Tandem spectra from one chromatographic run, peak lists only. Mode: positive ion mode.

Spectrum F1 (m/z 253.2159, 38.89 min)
55.072 19
56.953 81
69.018 30
71.043 26
85.034 11
96.926 23
98.989 100
105.130 10
107.092 19
109.067 30
111.036 10
113.004 10
119.075 16
123.138 26
133.013 16
135.000 21
137.143 20
141.004 52
147.092 9
148.962 11
150.988 24
155.034 17
159.063 9
161.069 11
165.173 10
169.149 10
174.947 13
177.082 9
179.198 36
193.142 14
197.032 100
207.186 13
211.039 20
225.189 17
228.938 28
235.043 26

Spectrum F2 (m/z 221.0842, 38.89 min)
54.937 3
57.027 6
58.972 3
72.989 20
73.985 4
74.967 8
83.030 3
90.965 19
93.045 11
95.013 5
97.053 4
107.082 4
109.090 4
121.100 6
138.985 6
148.953 100
177.023 11
181.034 4
205.119 5
208.917 10

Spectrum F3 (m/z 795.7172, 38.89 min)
95.036 4
184.043 100
185.026 17
496.675 5
497.507 12
498.472 9
520.402 3
521.451 5
522.331 3
549.554 6
550.440 6
576.571 5
577.497 6
578.605 7
612.693 3

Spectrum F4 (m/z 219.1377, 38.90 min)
54.933 24
56.036 14
72.992 7
82.958 28
84.090 22
88.008 7
88.943 13
101.086 20
101.934 13
111.020 41
112.029 69
114.020 6
129.034 10
132.021 7
134.145 8
144.075 6
147.052 7
147.959 8
154.981 37
156.022 100
158.073 8
159.024 10
160.062 11
161.069 4
162.099 12
165.192 5
171.979 7
172.985 15
174.140 39
175.977 10
183.020 6
189.918 8
200.090 12
200.885 8
203.247 7
217.189 5

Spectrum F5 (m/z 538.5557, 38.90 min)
69.010 10
71.038 9
81.045 12
83.098 15
94.976 11
97.004 10
100.057 5
109.070 10
111.062 8
135.061 16
139.037 6
148.987 8
163.152 9
167.197 16
184.012 7
223.280 15
233.279 7
237.190 7
241.030 6
243.250 6
299.051 8
301.118 7
328.197 8
356.697 20
357.109 11
383.875 6
384.712 65
412.696 100
426.808 7
427.196 11
454.861 50
462.882 6
496.784 12
497.304 6
520.455 9
521.482 10

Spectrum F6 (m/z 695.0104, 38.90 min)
73.050 8
91.058 4
120.933 4
149.043 32
166.977 29
221.047 79
225.137 84
226.938 10
239.123 100
280.992 10
294.823 7
295.143 70
299.143 71
313.139 17
355.056 10
359.020 11
369.108 43
386.777 6
429.030 3
429.750 7
443.893 6
470.899 4
471.972 13
486.200 4
486.991 7
512.846 3
513.979 19
528.812 8
529.211 7
531.960 3
555.826 16
556.174 9
556.990 5
587.866 5
634.059 9
637.842 8

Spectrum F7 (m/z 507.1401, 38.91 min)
58.919 4
81.045 4
83.066 5
85.965 3
104.101 9
122.990 100
123.961 15
135.083 5
148.964 4
184.178 4
211.074 4
249.178 4
250.804 5
353.929 14
364.889 4
367.866 5
380.756 7
381.708 67
404.039 3
410.923 8
411.235 6
412.032 8
423.716 12
424.133 7
462.074 5
465.675 4
466.142 8
479.753 6
481.129 3

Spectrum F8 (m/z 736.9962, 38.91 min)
184.059 46
202.128 13
203.946 13
373.282 13
382.760 22
384.740 42
394.823 18
399.839 25
400.925 16
413.727 17
414.833 14
415.782 12
426.935 19
440.434 16
462.818 16
468.909 75
470.989 15
482.821 16
484.118 15
495.875 16
510.982 38
514.788 46
525.986 50
537.904 38
541.771 17
552.951 96
561.759 13
585.824 15
591.456 18
616.999 32
619.607 41
619.955 32
630.932 20
651.303 20
658.772 57
659.119 100

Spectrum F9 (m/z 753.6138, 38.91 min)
86.043 4
184.109 100
185.101 25
186.031 13
570.605 5

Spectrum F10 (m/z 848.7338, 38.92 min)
73.955 100
80.966 4
83.104 4
85.979 7
97.075 3
105.061 3
125.028 3
153.117 3
182.939 4
184.067 89
275.205 3
299.135 3
313.685 3
469.018 3
474.808 4
495.333 4
517.373 3
523.584 3
537.614 4
549.596 6
550.138 4
550.526 9
551.516 5
574.482 5
575.453 31
576.551 13
576.905 5
577.586 6
578.005 8
592.231 6
592.963 5
603.187 4
606.004 4
615.190 3
665.565 6
848.742 83

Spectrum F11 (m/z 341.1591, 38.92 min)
54.901 14
67.074 4
69.031 8
71.103 16
73.024 100
81.039 7
85.078 14
91.091 83
93.041 5
95.096 12
97.125 5
99.061 76
123.112 3
135.008 4
137.172 3
159.016 5
163.143 3
169.158 4
173.135 3
185.031 3
187.085 3
193.055 3
239.042 4
245.165 4
281.063 3
285.081 3
299.270 4
323.159 5
325.089 42

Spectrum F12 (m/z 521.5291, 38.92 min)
56.987 40
67.015 24
69.016 42
79.070 6
81.093 61
83.092 62
85.044 45
93.085 10
95.077 100
97.070 43
104.096 13
107.042 12
109.149 75
121.070 36
123.123 39
125.114 10
135.078 31
137.060 12
139.064 7
149.145 26
151.132 11
153.178 6
163.102 9
165.136 11
183.069 27
184.091 14
205.236 9
209.209 8
211.260 23
219.116 14
237.243 38
257.199 6
265.252 22
391.680 6
395.780 6
503.497 10

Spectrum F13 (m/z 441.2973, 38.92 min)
56.969 10
71.021 15
83.023 11
85.036 5
95.076 17
97.097 9
99.012 100
100.122 4
100.939 10
102.083 7
109.125 9
110.995 6
119.113 5
120.954 9
127.065 5
135.114 9
151.062 7
159.070 26
181.097 22
199.018 9
203.049 5
217.173 8
231.107 4
247.165 5
265.178 13
269.112 4
294.977 4
314.870 4
315.205 6
352.112 33
367.263 4
381.263 40
385.085 8
385.433 5
391.100 5
399.440 4

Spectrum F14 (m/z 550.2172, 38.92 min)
149.042 4
222.051 6
223.105 6
225.043 4
226.098 3
226.995 6
239.185 7
240.144 8
241.061 7
242.015 4
296.008 5
297.083 4
299.950 5
356.020 4
356.737 28
371.145 6
372.099 4
384.662 100
426.815 59
468.778 38
497.283 4
510.924 13

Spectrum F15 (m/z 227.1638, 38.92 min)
67.068 5
69.005 19
71.009 6
72.983 44
81.089 7
83.013 100
85.055 5
93.035 5
95.056 9
97.114 7
100.080 32
107.063 11
109.061 11
111.024 7
120.069 4
121.118 10
125.112 8
135.036 6
139.082 4
144.995 4
148.995 10
151.088 6
152.986 7
157.010 3
167.097 5
171.020 9
181.205 4
199.171 4
209.065 12

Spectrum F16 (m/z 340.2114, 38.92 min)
54.983 28
56.993 100
71.092 39
80.920 32
83.026 29
85.087 17
97.042 35
109.060 28
111.037 35
112.153 24
114.934 15
121.074 24
123.149 21
139.093 25
140.142 17
148.952 20
154.995 14
164.070 18
164.962 51
177.044 15
182.160 42
192.975 30
209.897 34
211.012 15
213.266 80
220.958 18
221.282 14
227.186 56
239.018 15
249.137 60
267.199 32
276.707 18
277.144 18
284.242 21
322.263 28
326.342 22

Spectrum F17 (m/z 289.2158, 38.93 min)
54.980 23
56.953 75
70.968 29
73.027 21
81.056 28
95.047 38
97.085 31
99.052 80
105.073 31
109.003 52
111.105 16
121.056 100
123.141 42
125.084 20
133.071 26
137.095 21
145.171 36
147.077 29
149.086 23
161.135 31
163.039 25
175.052 36
177.213 23
185.014 18
189.075 18
191.084 28
200.819 26
201.178 21
215.068 38
228.780 38
229.227 32
231.220 18
243.296 60
246.949 34
252.945 21
271.171 96

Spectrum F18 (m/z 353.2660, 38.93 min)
55.027 18
57.008 99
58.979 26
67.080 37
69.075 56
71.003 62
81.017 31
83.040 66
84.987 53
95.119 46
97.129 78
98.979 100
99.959 36
111.106 62
115.110 21
121.021 41
123.058 36
125.143 35
146.065 28
147.159 26
160.998 20
176.923 33
185.146 20
187.157 23
209.062 35
210.998 18
233.016 29
239.110 39
265.204 20
279.223 18
289.008 21
293.023 31
295.277 24
297.091 29
307.235 50
335.064 41

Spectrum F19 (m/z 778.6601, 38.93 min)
81.028 6
86.009 5
141.975 6
146.901 8
183.924 10
227.020 16
237.101 4
238.979 28
242.962 16
254.734 5
255.104 21
261.010 5
271.061 100
295.104 4
389.286 4
438.460 4
471.837 4
479.392 10
484.820 3
486.794 4
491.317 41
505.200 3
507.474 9
512.779 3
513.975 7
516.842 4
517.773 5
524.640 3
528.908 9
544.278 3
573.582 4
581.943 3
595.500 13
654.552 17
719.145 9
743.643 4

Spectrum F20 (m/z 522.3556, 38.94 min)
56.966 9
66.967 9
69.048 10
80.983 9
82.103 3
85.104 9
95.133 22
96.096 4
104.046 65
109.123 13
110.111 6
111.023 9
121.072 9
122.025 5
135.145 9
136.116 4
138.111 4
148.965 4
183.067 6
184.018 100
238.294 5
284.705 4
339.356 3
504.458 17

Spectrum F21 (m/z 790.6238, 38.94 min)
86.090 5
184.067 100
184.981 17
186.099 12
731.489 4

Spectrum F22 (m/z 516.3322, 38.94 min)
85.087 18
102.014 100
119.094 30
127.066 8
155.187 7
184.138 3
271.237 5
287.029 4
327.298 21
355.310 36
415.168 10
460.251 6
481.461 3
498.368 5

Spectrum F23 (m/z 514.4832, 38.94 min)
69.074 5
71.039 9
74.054 4
83.094 6
87.089 3
88.087 100
100.139 21
101.084 3
119.007 5
121.096 3
133.071 3
144.992 5
273.263 3
356.880 27
357.192 8
360.204 4
371.674 5
372.809 4
382.986 4
384.948 32
398.965 3
399.726 20
400.413 4
402.893 6
407.403 3
408.999 4
426.864 6
430.090 5
430.944 5
440.944 3
441.985 5
451.287 3
458.271 9
458.822 3
496.396 9
497.344 3

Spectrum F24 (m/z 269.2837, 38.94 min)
54.910 33
57.027 10
69.002 6
81.065 4
95.110 3
97.102 3
99.138 100

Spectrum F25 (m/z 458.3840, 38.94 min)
57.059 5
74.076 14
88.090 27
101.929 10
109.045 18
112.975 9
119.127 5
121.159 6
127.129 100
131.123 15
133.018 11
144.026 6
144.938 8
149.147 7
153.179 13
174.972 7
181.093 47
185.098 17
187.055 6
199.166 13
203.135 45
217.081 5
236.177 5
248.231 6
275.096 5
308.074 6
308.780 10
315.000 6
346.132 6
357.930 6
370.126 5
372.278 6
376.938 5
402.466 5
424.388 5
440.255 12

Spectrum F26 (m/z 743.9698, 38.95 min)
183.945 7
243.104 4
271.024 23
355.031 4
356.874 11
384.758 14
399.678 12
400.228 4
400.659 8
411.665 8
412.731 28
427.670 19
428.787 7
441.667 4
443.654 6
453.719 4
454.970 13
469.809 27
483.988 5
496.812 54
510.798 7
511.761 41
512.138 35
525.804 10
526.154 10
538.042 5
538.973 100
555.104 4
561.829 8
578.558 6
578.924 18
620.892 78
621.536 5
701.671 5
702.041 5
725.689 4

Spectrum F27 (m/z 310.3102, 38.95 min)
55.006 12
56.917 47
59.006 73
59.996 16
69.001 27
71.063 20
81.006 13
83.058 30
84.946 6
88.050 10
95.067 19
97.062 46
100.075 14
101.078 100
109.069 12
111.130 17
121.049 17
123.106 19
124.126 6
128.048 15
135.057 16
148.980 22
175.086 7
180.953 19
185.936 9
203.003 8
208.216 6
219.057 9
233.188 8
247.126 6
249.932 8
250.239 6
252.225 10
265.126 25
275.153 12
293.235 24

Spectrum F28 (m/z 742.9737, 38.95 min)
86.018 17
94.899 10
137.148 14
184.125 96
213.083 14
355.961 16
383.917 19
399.096 11
422.938 10
425.797 23
426.712 23
430.045 10
440.709 10
441.717 9
452.737 12
453.987 46
463.915 10
467.424 16
468.710 49
482.510 10
482.970 20
495.951 82
497.534 14
510.860 89
524.966 36
525.598 16
538.005 90
552.760 10
560.823 10
570.666 14
577.731 32
605.010 9
618.818 9
619.962 100
651.930 9
715.339 9

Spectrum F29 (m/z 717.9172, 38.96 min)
184.056 44
356.906 13
357.687 11
358.827 29
384.667 13
385.000 14
386.685 56
399.728 13
400.695 16
401.098 11
401.767 27
402.808 10
426.790 12
427.874 26
428.875 76
442.700 20
443.724 21
470.802 65
481.859 10
484.802 18
485.694 41
495.894 12
509.904 11
512.084 11
512.948 100
517.820 16
521.706 12
523.626 20
524.011 15
538.007 25
539.861 16
544.868 37
566.136 26
580.935 34
593.925 23
607.951 35

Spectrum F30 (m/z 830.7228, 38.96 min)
70.992 6
85.117 5
85.993 8
111.085 5
133.050 4
146.960 19
168.945 4
184.077 100
184.998 12
282.317 4
286.183 4
297.994 4
299.126 17
300.047 6
325.027 4
339.179 5
509.378 6
535.440 4
535.775 11
550.537 5
552.450 7
559.562 11
563.453 4
564.456 5
566.428 4
570.691 12
571.631 8
575.490 7
601.646 4
606.411 4
625.539 9
637.349 4
647.486 87
648.064 6
752.354 6
771.545 25

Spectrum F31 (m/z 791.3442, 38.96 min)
71.075 4
81.077 11
84.981 5
95.105 20
109.087 11
121.133 4
123.155 7
165.100 3
183.163 5
184.098 25
211.203 4
239.204 5
263.177 7
314.255 3
315.308 7
491.550 7
493.485 22
495.461 100
519.471 72
520.039 5
521.513 26
547.500 46
549.495 8
575.598 58
577.614 16
603.528 8

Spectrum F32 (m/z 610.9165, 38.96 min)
73.026 12
74.039 9
91.127 7
148.968 9
150.000 5
221.075 13
221.972 15
239.009 18
239.958 5
241.076 5
269.966 11
284.927 14
285.951 14
299.113 20
300.014 10
345.751 7
355.138 100
355.910 87
356.213 46
372.925 5
384.811 11
400.909 14
401.808 5
402.704 5
415.031 4
419.281 11
419.775 5
425.673 5
426.668 30
441.803 9
468.707 24
469.260 7
504.826 7
510.899 26
514.786 5
542.564 10

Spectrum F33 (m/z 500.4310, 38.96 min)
58.977 4
74.049 100
102.053 5
117.157 4
203.062 22
358.930 3
444.243 5

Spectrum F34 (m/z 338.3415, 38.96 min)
54.976 50
57.985 24
68.919 41
69.966 25
71.052 58
81.988 23
83.009 100
84.006 39
85.104 57
88.104 26
95.074 22
96.041 25
97.044 47
102.011 40
109.143 20
110.119 24
111.087 38
112.147 28
121.109 22
133.148 19
135.016 20
149.071 43
181.986 60
183.122 28
193.011 51
199.052 17
209.204 19
210.166 76
213.115 83
227.022 72
249.112 45
267.060 19
276.709 33
277.288 22
284.106 30
305.178 36

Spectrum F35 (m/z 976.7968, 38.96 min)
100.140 37
224.959 29
229.127 43
360.003 35
426.231 31
427.450 29
466.210 54
525.577 37
529.606 54
555.510 32
570.466 65
581.198 45
597.875 49
604.420 78
625.294 42
632.711 43
636.271 58
649.545 33
653.397 75
662.219 49
692.605 45
692.994 30
698.779 31
712.392 36
738.401 44
774.586 34
778.144 29
806.464 100
833.594 37
835.572 35
890.608 45
894.426 70
908.783 41
917.880 50
933.589 38
958.885 54

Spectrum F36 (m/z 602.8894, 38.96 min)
66.988 7
81.085 8
96.947 6
264.329 6
356.793 30
357.805 5
371.980 6
384.196 7
384.898 34
398.775 7
400.034 26
401.064 14
412.692 65
413.065 52
426.347 7
426.753 14
427.438 38
427.825 18
428.145 23
428.668 8
441.654 15
454.783 100
469.089 6
469.825 39
470.818 6
483.842 25
484.513 6
485.007 7
496.807 68
497.361 5
499.032 6
511.760 67
512.359 6
514.783 6
525.836 10
538.846 38

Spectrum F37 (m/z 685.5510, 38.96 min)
95.079 5
109.025 4
111.053 5
123.083 6
225.133 8
225.869 3
239.008 5
264.292 3
272.191 4
285.967 5
355.870 6
356.175 4
358.747 4
359.083 5
359.431 3
360.017 11
428.005 3
428.983 4
430.101 15
570.553 100
570.925 11

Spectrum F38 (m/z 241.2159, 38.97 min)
54.954 53
56.987 100
67.042 19
69.098 67
70.996 34
83.113 67
85.081 20
92.985 25
94.920 34
97.073 41
100.062 14
104.978 40
107.119 40
108.843 15
111.150 42
114.116 30
121.074 43
122.997 33
125.042 37
129.011 17
135.092 28
137.104 15
139.145 18
149.154 12
157.063 37
159.090 32
166.992 26
171.179 13
177.028 10
181.189 46
185.124 52
195.119 29
196.083 11
199.027 18
213.154 12
223.015 64

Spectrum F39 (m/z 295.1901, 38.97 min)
56.998 8
58.933 5
72.955 23
74.014 9
87.076 6
91.004 19
92.076 7
225.048 45
226.049 100
226.792 5
227.236 5
227.971 17
250.117 3

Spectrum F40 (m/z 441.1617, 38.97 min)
69.018 4
71.076 4
80.951 5
96.993 4
99.043 100
111.033 5
121.118 4
159.068 13
181.148 12
203.117 6
243.224 3
247.135 3
265.165 7
283.171 4
315.235 6
352.084 33
354.385 3
354.925 3
356.972 14
370.881 14
381.296 14
385.049 3
399.147 3

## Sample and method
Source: Homo sapiens
Instrument: Orbitrap Eclipse
Preparation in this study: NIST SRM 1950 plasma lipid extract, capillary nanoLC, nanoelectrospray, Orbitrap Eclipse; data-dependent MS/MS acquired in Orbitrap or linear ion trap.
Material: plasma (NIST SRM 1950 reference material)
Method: MS/MS in quadrupole linear ion trap
Study: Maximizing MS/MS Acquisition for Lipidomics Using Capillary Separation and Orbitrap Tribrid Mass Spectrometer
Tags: lipidomics, nanoLC, tribrid instrument
